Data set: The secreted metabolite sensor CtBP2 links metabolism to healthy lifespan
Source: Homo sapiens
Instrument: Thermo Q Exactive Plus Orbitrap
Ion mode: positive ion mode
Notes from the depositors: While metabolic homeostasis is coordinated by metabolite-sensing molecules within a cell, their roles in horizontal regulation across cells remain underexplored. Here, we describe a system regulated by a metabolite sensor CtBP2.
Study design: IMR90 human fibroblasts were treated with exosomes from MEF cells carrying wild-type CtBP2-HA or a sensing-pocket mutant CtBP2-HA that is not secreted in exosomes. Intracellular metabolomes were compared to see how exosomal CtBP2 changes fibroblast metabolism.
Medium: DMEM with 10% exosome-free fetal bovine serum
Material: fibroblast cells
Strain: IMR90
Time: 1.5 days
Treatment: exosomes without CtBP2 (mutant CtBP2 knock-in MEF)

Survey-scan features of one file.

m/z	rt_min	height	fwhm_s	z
178.071	9.70	7.6e4	2	-
148.060	9.71	6.8e4	13	1
315.080	9.71	4.8e4	6	-
262.139	9.71	4.2e4	18	1
278.134	9.71	3.4e4	10	-
330.076	9.71	3.0e4	4	-
147.076	9.71	3.0e4	15	-
248.160	9.71	2.9e4	19	-
216.170	9.71	1.6e4	9	-
495.281	9.71	1.6e4	4	-
205.082	9.73	4.0e4	4	-
323.069	9.74	2.4e4	4	-
219.097	9.75	2.6e4	5	1
118.086	9.76	1.3e5	5	-
113.060	9.76	1.3e4	24	-
232.165	9.77	3.3e4	21	-
157.086	9.80	1.5e4	46	-
527.244	9.81	1.6e4	4	1
101.060	9.82	1.6e4	50	-
494.209	9.84	2.7e4	4	1
315.080	9.84	1.4e4	5	2
233.113	9.86	2.7e4	5	1
180.069	9.86	1.2e4	5	-
115.075	9.89	1.5e4	49	-
254.589	9.90	1.7e4	4	2
342.601	9.91	1.3e4	6	-
314.103	9.96	6.4e4	4	2
87.080	9.97	3.9e4	15	-
235.092	9.97	4.2e4	5	1
246.564	9.98	1.9e4	4	2
278.572	10.00	1.9e4	6	-
221.092	10.02	5.4e4	5	1
255.081	10.02	1.6e4	5	2
605.292	10.03	1.7e4	4	1
303.149	10.03	5.0e4	4	2
221.077	10.06	1.2e5	4	1
118.086	10.07	1.3e5	4	-
254.589	10.07	7.5e4	5	2
182.081	10.07	6.6e4	2	1
220.081	10.07	2.3e4	4	-
284.098	10.08	1.1e5	4	1
566.318	10.08	2.3e4	4	1
249.155	10.08	1.7e4	47	-
248.087	10.09	9.5e4	5	1
194.048	10.09	1.1e5	4	1
249.108	10.09	7.5e4	5	1
113.060	10.09	1.3e4	10	-
65.060	10.12	9.9e4	11	-
642.272	10.12	1.8e4	5	1
281.113	10.13	2.7e4	5	1
321.639	10.13	2.6e4	5	2
238.092	10.15	1.2e5	9	-
182.081	10.15	6.8e4	2	-
120.065	10.16	2.0e4	7	-
251.069	10.17	5.6e4	5	1
264.094	10.18	2.5e4	5	2
111.011	10.18	1.4e4	46	-
205.082	10.19	1.2e5	4	1
659.984	10.21	3.5e4	20	1
255.081	10.22	4.7e4	5	2
141.091	10.22	1.4e4	8	-
262.103	10.23	2.7e4	4	1
252.107	10.24	8.0e4	5	1
481.211	10.24	3.1e4	5	1
241.109	10.25	2.3e4	5	2
222.097	10.26	2.8e4	4	1
234.066	10.28	1.4e4	5	2
132.958	10.30	2.1e4	10	-
644.010	10.30	1.2e4	38	-
263.087	10.32	8.5e4	5	1
69.113	10.32	4.2e4	43	-
118.086	10.33	1.3e5	15	-
323.144	10.34	6.2e4	4	1
295.128	10.34	2.8e4	5	1
182.081	10.35	4.5e4	2	1
248.087	10.35	1.8e4	5	1
249.071	10.36	4.8e4	5	1
262.103	10.36	2.2e4	5	-
375.114	10.36	2.0e4	5	1
288.064	10.37	1.3e5	6	1
118.086	10.37	1.3e5	3	-
221.092	10.38	9.6e4	4	1
77.023	10.41	1.7e4	45	-
252.107	10.41	3.5e4	5	1
164.984	10.42	2.6e4	19	-
132.958	10.42	2.2e4	4	-
150.969	10.43	1.4e5	20	1
168.979	10.43	3.9e4	19	-
136.953	10.43	1.5e4	8	-
141.091	10.46	1.5e4	14	-
118.086	10.48	1.3e5	19	-
308.151	10.48	3.6e4	3	-
90.055	10.48	1.4e4	49	-
308.098	10.48	8.1e4	6	-
748.295	10.48	2.7e4	4	1
76.021	10.48	2.1e4	6	-
395.130	10.49	3.7e4	5	-
132.958	10.49	3.1e4	9	-
76.020	10.49	1.3e4	5	-
278.134	10.50	4.1e4	7	-
233.059	10.50	3.8e4	6	1
76.021	10.50	3.6e4	4	-
84.043	10.50	2.0e4	5	1
179.048	10.51	5.9e4	5	-
296.242	10.51	4.6e4	4	-
320.662	10.51	4.6e4	3	-
84.044	10.51	3.5e4	4	1
84.043	10.51	2.2e4	4	1
583.202	10.51	1.9e4	5	-
68.351	10.51	1.8e4	4	-
77.021	10.51	1.5e4	5	-
76.020	10.51	1.4e4	5	-
330.072	10.51	1.3e4	8	-
308.671	10.51	1.3e4	5	-
311.083	10.51	1.2e4	4	1
291.064	10.51	1.2e4	4	-
87.080	10.52	4.0e4	36	-
292.114	10.52	3.3e4	6	-
340.080	10.52	1.8e4	5	-
324.085	10.53	1.8e4	8	-
130.049	10.53	1.5e4	4	-
246.144	10.54	3.8e4	10	1
310.106	10.54	2.9e4	5	-
294.111	10.54	2.0e4	6	-
309.104	10.54	1.2e4	5	-
164.091	10.54	3.1e4	5	1
308.030	10.54	2.8e4	6	-
263.106	10.54	1.8e4	8	1
296.245	10.54	1.5e4	3	-
248.160	10.55	4.6e4	11	1
132.065	10.55	2.6e4	5	-
74.060	10.55	2.1e4	8	-
262.139	10.56	5.3e4	11	-
232.165	10.56	4.7e4	16	1
182.081	10.56	3.2e4	3	1
216.170	10.56	1.8e4	12	-
371.603	10.56	1.7e4	4	2
233.131	10.56	1.4e4	9	-
130.050	10.56	1.2e4	8	-
290.098	10.57	4.3e4	6	1
84.960	10.57	3.7e4	529	-
148.060	10.58	6.0e4	4	-
137.029	10.58	1.5e4	4	-
249.155	10.59	1.6e4	25	-
99.044	10.60	1.3e4	89	-
141.091	10.60	1.6e4	8	-
222.170	10.63	1.4e4	356	-
113.060	10.64	1.3e4	32	-
335.096	10.65	2.3e4	5	2
344.090	10.68	1.3e4	6	-
148.060	10.69	1.0e5	2	-
304.150	10.72	1.4e4	5	1
167.013	10.73	3.6e4	108	-
195.069	10.73	5.7e4	6	-
114.066	10.73	1.2e4	151	-
118.086	10.74	1.3e5	25	-
483.151	10.74	3.7e4	6	2
141.091	10.74	1.3e4	3	-
343.093	10.78	2.0e4	5	2
101.060	10.78	1.3e4	71	-
314.090	10.79	1.6e4	7	2
456.634	10.80	2.2e4	5	2
141.091	10.80	1.4e4	3	-
364.117	10.80	2.2e4	5	1
206.102	10.82	1.8e4	5	1
249.108	10.84	1.2e4	5	-
278.572	10.85	7.2e4	6	2
314.582	10.85	2.1e4	8	2
246.144	10.86	1.3e4	23	-
88.112	10.87	3.6e4	404	-
113.060	10.87	1.2e4	8	-
141.091	10.88	1.5e4	8	-
203.102	10.89	2.5e4	5	1
113.059	10.90	1.2e4	2	-
378.132	10.92	5.1e4	5	1
69.113	10.92	3.8e4	4	-
178.107	10.92	1.6e4	5	1
323.144	10.93	3.4e4	6	1
379.127	10.94	6.3e4	5	1
364.117	10.95	5.5e4	5	1
366.132	10.95	5.1e4	5	1
69.113	10.96	4.5e4	28	-
380.111	10.97	5.9e4	7	1
392.111	10.98	6.5e4	5	1
87.080	10.98	3.7e4	27	-
320.108	10.99	2.0e4	5	-
132.958	10.99	2.0e4	8	-
493.702	10.99	1.6e4	5	2
392.148	10.99	1.2e4	6	1
478.697	11.00	1.6e4	5	2
294.154	11.01	1.1e5	5	1
389.107	11.01	2.9e4	5	2
306.093	11.01	1.5e4	7	-
300.585	11.05	3.7e4	6	2
204.086	11.05	2.7e4	5	1
358.776	11.06	2.4e4	5	3
537.661	11.07	5.7e4	5	2
380.148	11.08	2.4e4	7	-
141.091	11.09	1.3e4	8	-
280.139	11.10	5.8e4	5	1
